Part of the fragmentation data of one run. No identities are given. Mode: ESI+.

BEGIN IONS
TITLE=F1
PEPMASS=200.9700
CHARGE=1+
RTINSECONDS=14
190.9888 100
84.9598 58
162.9939 21
134.9989 20
200.9727 18
102.9704 14
153.0097 12
191.9896 12
130.0350 8
172.9775 7
120.9811 7
174.0250 6
156.0145 6
181.9792 3
163.9947 3
84.0811 3
162.9586 3
190.9535 3
135.9993 2
116.9877 2
180.9684 2
56.9651 2
END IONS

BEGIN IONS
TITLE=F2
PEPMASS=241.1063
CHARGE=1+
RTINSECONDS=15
198.9973 100
161.0522 39
217.0085 39
179.0627 21
199.9924 14
119.0317 12
181.9793 9
118.0477 9
155.9908 7
84.0824 7
137.0407 6
180.9864 5
58.0668 5
128.1072 5
196.0976 5
136.0567 4
224.0015 4
156.9760 3
162.0541 3
218.0082 3
174.0015 3
143.0412 3
END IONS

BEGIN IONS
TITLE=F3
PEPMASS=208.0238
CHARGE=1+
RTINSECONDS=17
184.0126 100
208.0238 50
166.0019 29
185.0134 7
181.9969 4
72.0811 4
190.0133 4
147.0252 4
183.0284 3
END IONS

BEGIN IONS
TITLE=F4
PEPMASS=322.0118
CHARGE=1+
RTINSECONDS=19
199.9902 100
181.9796 72
224.0016 30
242.0121 26
279.9860 11
297.9933 11
322.0135 9
163.9687 7
218.0009 7
189.0188 4
84.0808 4
190.9891 3
184.0126 3
279.0084 3
END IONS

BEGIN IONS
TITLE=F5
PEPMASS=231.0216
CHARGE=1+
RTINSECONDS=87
105.0336 100
208.0057 93
209.9851 58
150.9841 51
101.9637 46
227.9953 28
221.9851 17
182.9743 17
81.0337 6
231.0223 5
106.0366 5
200.9848 5
191.9738 5
193.9904 4
226.0163 4
90.9477 4
192.9103 4
209.0073 4
72.9375 4
134.0602 3
166.9786 3
177.9951 3
END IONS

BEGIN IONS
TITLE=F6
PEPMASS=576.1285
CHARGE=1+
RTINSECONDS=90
210.0439 100
254.0335 81
397.0710 72
236.0231 61
327.1012 30
192.0334 30
415.0808 28
228.0547 12
398.0753 11
353.0833 8
255.0367 4
237.0269 4
371.0905 3
328.1047 3
230.2373 2
214.8781 2
235.1287 2
END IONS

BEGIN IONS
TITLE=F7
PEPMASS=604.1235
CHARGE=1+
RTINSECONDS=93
282.0281 100
264.0177 81
425.0667 60
238.0378 12
443.0780 7
210.0432 6
254.0330 5
426.0695 5
256.0520 4
128.1708 4
571.2401 4
543.1080 4
236.0233 4
163.1250 3
183.8613 3
145.0751 3
END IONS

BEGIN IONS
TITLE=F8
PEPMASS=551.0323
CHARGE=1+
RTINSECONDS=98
282.0279 100
453.0612 85
264.0183 84
238.0381 8
454.0643 7
539.9650 7
283.0323 6
END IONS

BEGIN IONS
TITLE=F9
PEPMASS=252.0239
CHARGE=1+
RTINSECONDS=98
147.0553 100
88.0394 60
252.0244 56
120.0445 46
226.0459 14
148.0588 12
178.0323 12
205.0436 9
164.0163 9
86.9898 7
58.9955 4
121.0477 4
89.0431 3
233.0937 3
105.0005 2
177.0489 2
END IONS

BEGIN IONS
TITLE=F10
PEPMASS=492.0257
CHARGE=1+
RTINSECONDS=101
282.0288 100
264.0177 84
412.0722 44
223.0277 29
162.0554 25
241.0392 12
302.9850 9
492.0197 7
445.0043 7
208.0610 6
413.0788 6
214.8185 6
232.9150 5
121.0578 5
66.9720 4
END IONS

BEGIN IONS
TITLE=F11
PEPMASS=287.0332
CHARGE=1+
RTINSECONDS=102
282.0280 100
264.0177 84
238.0390 28
262.0199 26
260.0032 19
244.0085 17
256.0493 17
86.0967 7
212.0316 7
220.0288 7
199.1442 7
84.0807 5
111.0823 5
72.0810 5
70.0652 5
243.0127 4
80.0706 4
END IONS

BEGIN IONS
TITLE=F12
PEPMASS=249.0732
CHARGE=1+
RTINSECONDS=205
249.0721 100
110.0711 13
133.1011 13
105.0701 9
84.0810 9
130.0865 8
121.1015 7
161.0961 7
147.1167 7
203.1416 7
133.0280 6
190.0057 6
181.7841 6
119.0863 6
106.9813 5
END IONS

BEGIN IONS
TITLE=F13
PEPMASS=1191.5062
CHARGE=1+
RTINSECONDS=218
462.2678 100
337.2538 40
126.0221 37
480.2782 36
319.2430 27
209.1327 10
498.2897 9
208.0638 9
463.2745 8
199.1472 7
961.5508 6
441.9641 6
1089.4786 6
107.0851 5
227.1437 5
330.8817 5
558.0910 5
620.7150 5
338.2553 5
206.8859 5
177.0456 4
227.9780 4
END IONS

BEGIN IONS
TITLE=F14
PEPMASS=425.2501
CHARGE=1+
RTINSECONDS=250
425.2531 100
86.0967 12
95.0857 11
203.0535 10
81.0700 9
165.0908 8
367.6554 8
197.9056 7
334.6718 7
109.1012 6
83.0865 5
77.0759 5
61.0542 5
END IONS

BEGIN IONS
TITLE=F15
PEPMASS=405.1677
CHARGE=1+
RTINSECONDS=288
62.9822 100
323.1959 45
341.2070 37
405.1693 19
126.9436 12
324.1999 6
341.2461 4
81.0337 4
95.0494 3
95.0856 3
342.2102 3
159.1167 3
359.2616 3
145.1013 2
67.0546 2
END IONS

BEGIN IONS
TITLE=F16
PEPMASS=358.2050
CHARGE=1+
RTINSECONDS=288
335.1893 100
317.1788 43
353.1998 17
336.1922 9
56.9653 5
318.1820 5
333.1748 2
END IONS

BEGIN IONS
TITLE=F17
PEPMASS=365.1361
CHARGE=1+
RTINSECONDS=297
365.1363 100
307.2697 6
141.8752 4
69.0703 4
120.1193 3
END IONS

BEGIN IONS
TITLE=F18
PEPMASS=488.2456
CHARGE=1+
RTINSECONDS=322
429.2093 100
411.1993 82
447.2190 40
162.1129 13
409.1833 11
412.2059 8
430.2142 7
180.1312 6
END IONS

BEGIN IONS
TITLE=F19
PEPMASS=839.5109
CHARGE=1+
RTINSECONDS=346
411.1981 100
429.2089 100
445.2028 16
446.2083 15
409.1849 14
447.2117 14
412.2015 12
427.1927 11
430.2118 9
410.1926 5
428.2018 5
465.2199 5
357.2794 4
425.1756 4
254.1736 3
161.8553 2
60.0921 2
153.0914 2
END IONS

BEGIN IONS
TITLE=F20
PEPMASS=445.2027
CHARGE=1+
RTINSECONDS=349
445.2042 100
425.1767 41
95.0855 5
391.9982 5
342.2248 4
107.9250 4
68.0105 3
86.0131 3
END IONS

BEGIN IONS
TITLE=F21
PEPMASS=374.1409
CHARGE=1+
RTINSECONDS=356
351.1259 100
335.0954 28
319.0624 16
255.2318 13
321.1150 10
352.1288 9
355.2613 8
291.1044 5
307.1359 4
305.0843 4
275.0732 3
336.0980 3
235.0417 3
333.1096 2
57.0705 2
END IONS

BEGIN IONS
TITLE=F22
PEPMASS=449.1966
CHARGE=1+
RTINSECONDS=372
449.1978 100
172.9523 71
228.9781 39
210.9680 28
154.9420 25
190.9627 21
426.1403 15
393.1708 9
431.1879 7
136.9307 6
246.9905 6
89.0597 4
384.3058 4
61.8865 4
END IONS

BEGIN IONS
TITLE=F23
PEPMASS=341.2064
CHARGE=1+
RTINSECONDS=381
341.2064 100
62.9821 15
323.1965 11
67.0545 9
214.1408 7
81.0701 7
83.0857 6
154.9334 6
162.9118 6
65.9244 5
51.9235 5
END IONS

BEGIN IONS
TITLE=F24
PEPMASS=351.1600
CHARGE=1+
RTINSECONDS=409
351.1614 100
123.0440 32
321.1507 26
255.0673 10
349.1480 6
90.9477 6
237.0568 5
252.3007 5
END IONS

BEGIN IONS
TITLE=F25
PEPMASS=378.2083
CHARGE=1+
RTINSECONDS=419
337.1822 100
355.1927 47
335.1673 36
378.2069 17
338.1871 11
333.1531 10
356.1959 4
151.0200 3
353.1787 3
331.1349 3
90.9473 3
95.0915 2
165.0350 2
89.0597 2
203.9029 2
END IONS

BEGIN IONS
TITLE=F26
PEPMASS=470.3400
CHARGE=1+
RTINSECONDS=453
470.3371 100
321.2764 55
322.2791 5
213.0887 4
172.0496 2
END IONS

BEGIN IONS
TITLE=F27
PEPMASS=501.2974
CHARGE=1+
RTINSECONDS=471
501.2971 100
469.3112 8
307.8234 7
407.0083 7
57.9693 6
END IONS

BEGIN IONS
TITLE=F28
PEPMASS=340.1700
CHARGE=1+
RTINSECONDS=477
191.0011 100
176.9854 38
187.0065 30
205.0169 29
227.0382 25
169.0326 22
172.9906 22
192.0037 19
159.0117 18
156.9958 18
241.0533 17
340.1674 16
132.9962 15
171.0114 14
173.0281 13
185.0274 13
201.0229 12
142.9800 8
144.9959 8
155.0163 8
192.9997 7
183.0481 7
END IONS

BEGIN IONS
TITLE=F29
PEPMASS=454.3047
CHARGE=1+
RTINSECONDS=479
454.3055 100
319.2609 15
158.0339 10
199.0730 2
320.2667 1
160.0494 1
159.0415 1
332.9546 1
310.3072 1
70.0948 1
END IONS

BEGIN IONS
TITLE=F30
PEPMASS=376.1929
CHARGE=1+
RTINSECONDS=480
335.1666 100
353.1779 46
333.1505 21
336.1706 9
334.1611 7
354.1822 3
331.1365 3
351.1611 3
90.9481 2
END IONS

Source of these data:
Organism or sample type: Mus musculus
Acquired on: Q Exactive
Preparation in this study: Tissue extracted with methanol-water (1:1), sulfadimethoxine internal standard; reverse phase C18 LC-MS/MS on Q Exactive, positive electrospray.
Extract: methanol-water (1:1)
Method: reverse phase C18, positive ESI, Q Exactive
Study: ABX 3D Mouse Plates 1-16
Keywords: 3DMouse
